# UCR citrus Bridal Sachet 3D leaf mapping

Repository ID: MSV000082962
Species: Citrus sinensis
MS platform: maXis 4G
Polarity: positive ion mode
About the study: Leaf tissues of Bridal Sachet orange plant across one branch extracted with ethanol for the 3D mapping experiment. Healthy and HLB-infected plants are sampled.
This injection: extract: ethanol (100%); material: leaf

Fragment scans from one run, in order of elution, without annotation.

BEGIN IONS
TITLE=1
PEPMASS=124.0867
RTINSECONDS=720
122.967 4
123.073 5
123.089 4
123.964 20
124.036 25
124.086 100
END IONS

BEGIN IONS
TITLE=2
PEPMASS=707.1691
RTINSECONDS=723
149.041 2
167.053 1
287.009 2
297.067 2
301.061 3
356.072 1
372.094 3
373.103 5
375.087 2
446.123 2
447.127 2
592.694 1
703.450 2
707.171 100
END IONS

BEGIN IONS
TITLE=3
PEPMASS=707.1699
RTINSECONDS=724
217.949 3
223.070 5
242.936 3
299.090 5
360.037 2
371.100 3
373.111 3
446.121 3
451.811 4
520.150 3
694.218 4
705.504 4
705.614 3
707.173 100
END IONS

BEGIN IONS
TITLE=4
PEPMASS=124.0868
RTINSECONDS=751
100.949 2
124.087 100
END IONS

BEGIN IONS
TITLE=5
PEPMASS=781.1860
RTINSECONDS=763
224.061 3
225.042 4
269.981 2
285.010 3
299.062 4
301.065 3
357.066 3
361.029 4
371.101 4
373.103 4
374.095 4
431.093 3
446.116 3
781.190 100
END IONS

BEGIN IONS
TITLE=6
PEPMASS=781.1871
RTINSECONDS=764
224.064 3
284.029 2
287.010 3
300.059 2
360.031 3
371.103 2
372.101 5
373.099 8
429.089 2
446.119 4
447.111 3
505.103 2
779.481 2
781.188 100
END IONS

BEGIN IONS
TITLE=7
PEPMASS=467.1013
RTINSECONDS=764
162.908 8
226.036 5
307.117 8
329.156 5
351.033 10
360.028 10
377.842 7
431.086 11
432.106 7
452.554 5
467.105 100
END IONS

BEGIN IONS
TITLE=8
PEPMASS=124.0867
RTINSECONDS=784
123.088 5
123.962 10
124.036 16
124.065 4
124.087 100
END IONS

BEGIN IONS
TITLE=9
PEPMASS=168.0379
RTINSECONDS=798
82.026 28
85.039 5
99.082 14
108.998 8
125.077 17
125.098 11
126.085 8
140.082 9
151.013 37
152.004 9
168.036 100
END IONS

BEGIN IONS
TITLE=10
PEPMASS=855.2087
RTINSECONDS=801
223.061 12
285.011 11
297.080 5
298.079 5
299.059 7
301.060 12
355.072 15
356.068 10
358.068 7
371.099 11
372.114 13
373.097 17
447.116 7
855.204 100
END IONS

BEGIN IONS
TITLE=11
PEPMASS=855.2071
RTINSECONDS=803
225.030 13
275.917 10
301.061 11
324.981 10
357.055 10
359.047 16
360.023 12
361.032 11
371.093 16
374.082 10
446.115 17
447.113 10
852.603 11
855.208 100
END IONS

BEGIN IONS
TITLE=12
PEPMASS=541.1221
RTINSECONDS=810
149.045 7
190.899 5
207.122 5
299.071 10
300.069 6
301.057 6
417.030 5
505.102 5
506.108 4
521.139 9
538.115 5
538.157 8
539.160 9
541.121 100
END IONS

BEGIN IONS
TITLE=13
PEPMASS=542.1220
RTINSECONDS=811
80.023 7
116.978 6
148.061 5
218.184 7
293.099 5
359.029 5
372.094 6
397.214 6
507.122 6
522.130 8
526.005 5
539.138 5
540.144 12
542.122 100
END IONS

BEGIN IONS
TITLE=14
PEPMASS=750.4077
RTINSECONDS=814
111.082 2
473.139 2
487.182 2
546.093 2
637.291 3
654.315 3
693.347 9
694.358 6
695.352 6
709.306 5
709.382 100
710.383 51
711.378 36
712.394 10
END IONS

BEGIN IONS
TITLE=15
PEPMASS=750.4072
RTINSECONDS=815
219.092 6
271.084 5
317.037 6
333.065 5
487.186 5
637.287 5
677.316 5
693.347 21
694.340 8
695.347 11
709.382 100
710.384 48
711.386 33
712.378 10
END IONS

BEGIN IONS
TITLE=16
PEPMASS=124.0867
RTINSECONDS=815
123.093 8
123.964 18
124.037 8
124.087 100
END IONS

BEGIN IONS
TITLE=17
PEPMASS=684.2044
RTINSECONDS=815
221.086 34
223.064 21
225.042 64
239.094 34
285.005 29
299.063 35
341.019 24
355.073 37
356.072 27
357.065 20
359.031 57
429.089 80
430.094 35
684.208 100
END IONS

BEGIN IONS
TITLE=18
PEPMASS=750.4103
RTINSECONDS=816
219.093 3
331.144 3
387.208 4
471.150 3
473.163 3
487.186 5
653.321 3
693.352 16
694.360 7
695.351 5
709.381 100
710.388 51
711.384 45
712.384 17
END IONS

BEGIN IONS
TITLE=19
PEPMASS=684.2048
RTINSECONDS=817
167.056 18
225.042 57
239.091 49
285.009 33
287.005 23
299.063 49
341.017 38
355.070 47
356.071 34
359.027 70
360.032 28
429.089 81
430.092 27
684.203 100
END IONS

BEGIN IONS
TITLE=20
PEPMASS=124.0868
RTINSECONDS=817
123.062 2
123.095 8
123.963 11
124.036 13
124.086 100
END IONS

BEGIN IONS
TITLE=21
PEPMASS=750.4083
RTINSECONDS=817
219.092 3
331.148 6
387.204 3
471.151 3
487.182 6
637.290 3
693.350 13
694.355 6
695.350 8
696.351 2
709.383 100
710.385 46
711.381 42
712.386 15
END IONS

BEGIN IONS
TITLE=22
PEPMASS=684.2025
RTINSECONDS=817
167.054 24
225.041 65
239.093 52
267.002 23
285.014 34
299.062 62
300.066 27
355.068 72
356.068 19
359.028 75
360.028 38
361.030 20
429.090 46
684.205 100
END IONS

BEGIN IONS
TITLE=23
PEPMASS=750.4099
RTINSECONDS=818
219.093 3
331.145 5
387.208 3
471.154 4
487.182 3
693.349 17
694.359 7
695.351 7
696.353 3
709.382 100
710.383 43
711.380 42
712.386 14
713.386 3
END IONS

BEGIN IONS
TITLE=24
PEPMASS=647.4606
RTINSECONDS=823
117.954 7
148.047 9
152.027 8
236.057 11
291.110 21
335.143 7
347.172 15
348.184 6
441.290 22
442.300 6
481.167 7
632.814 7
645.919 10
647.458 100
END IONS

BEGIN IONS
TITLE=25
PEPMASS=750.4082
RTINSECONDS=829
331.142 6
387.192 4
471.148 7
473.165 4
489.167 4
507.186 4
653.317 4
693.351 23
694.352 11
695.341 12
709.382 100
710.384 40
711.377 49
712.383 24
END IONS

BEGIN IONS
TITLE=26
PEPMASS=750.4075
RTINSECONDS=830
219.091 5
301.024 5
315.052 4
317.035 4
331.146 3
471.154 7
693.359 8
694.352 4
695.356 5
709.382 100
710.388 35
711.376 30
712.378 11
713.401 3
END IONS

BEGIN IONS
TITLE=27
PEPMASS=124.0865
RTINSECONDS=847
92.935 2
124.087 100
END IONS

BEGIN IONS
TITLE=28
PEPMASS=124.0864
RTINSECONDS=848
83.063 2
124.087 100
END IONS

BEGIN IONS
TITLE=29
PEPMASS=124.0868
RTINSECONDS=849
107.055 2
124.087 100
END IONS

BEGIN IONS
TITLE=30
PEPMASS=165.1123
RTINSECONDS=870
107.056 11
110.074 13
124.090 14
125.044 17
125.075 20
133.956 7
148.080 13
153.137 5
165.109 100
END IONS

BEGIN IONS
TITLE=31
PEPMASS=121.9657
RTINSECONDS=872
121.967 100
END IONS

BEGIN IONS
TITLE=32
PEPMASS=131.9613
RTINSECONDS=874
121.966 100
131.963 16
END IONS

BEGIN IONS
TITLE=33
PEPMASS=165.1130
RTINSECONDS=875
83.057 9
124.087 9
148.090 15
149.088 7
165.110 100
END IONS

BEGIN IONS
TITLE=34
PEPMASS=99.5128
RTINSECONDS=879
79.000 13
80.940 3
87.005 6
88.005 30
89.000 10
93.001 2
96.011 6
97.010 100
98.008 25
END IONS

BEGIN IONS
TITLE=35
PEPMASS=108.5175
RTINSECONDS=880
87.005 72
96.009 100
97.007 51
98.947 77
END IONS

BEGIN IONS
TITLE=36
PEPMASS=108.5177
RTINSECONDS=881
77.000 36
77.997 40
87.006 90
88.021 20
89.948 14
96.010 100
97.028 61
98.012 27
99.949 26
100.024 31
END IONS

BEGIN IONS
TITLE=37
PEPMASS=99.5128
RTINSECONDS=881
74.938 24
87.005 97
88.005 36
91.960 16
91.984 23
96.007 26
97.011 100
97.032 18
END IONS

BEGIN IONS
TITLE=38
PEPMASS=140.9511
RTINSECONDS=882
96.974 5
98.975 11
100.946 9
101.926 5
118.967 11
126.968 6
129.981 6
131.991 4
134.997 9
138.948 5
140.951 100
END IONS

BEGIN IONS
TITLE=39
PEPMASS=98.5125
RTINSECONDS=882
78.000 15
87.004 99
88.010 27
88.024 14
88.954 12
89.957 10
90.009 11
90.948 15
96.010 100
97.012 25
END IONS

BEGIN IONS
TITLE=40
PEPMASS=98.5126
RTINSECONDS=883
86.005 4
87.006 100
88.003 6
90.952 5
95.011 6
96.009 68
96.991 3
END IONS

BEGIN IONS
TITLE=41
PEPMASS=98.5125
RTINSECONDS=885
78.000 17
86.872 9
87.005 100
88.006 9
88.023 10
88.953 10
90.943 5
96.009 34
END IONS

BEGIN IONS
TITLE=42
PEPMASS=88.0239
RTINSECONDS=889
78.001 97
86.006 100
END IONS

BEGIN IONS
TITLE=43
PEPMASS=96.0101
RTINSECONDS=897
78.000 28
86.008 6
87.005 100
88.004 9
89.001 3
89.939 3
96.010 43
END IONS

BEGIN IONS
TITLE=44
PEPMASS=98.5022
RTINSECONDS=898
77.005 3
77.999 9
82.996 4
86.009 3
87.005 100
88.005 4
90.949 6
96.010 24
END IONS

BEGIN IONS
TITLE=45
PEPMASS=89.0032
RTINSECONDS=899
77.004 3
77.999 9
86.009 11
87.005 100
87.043 2
END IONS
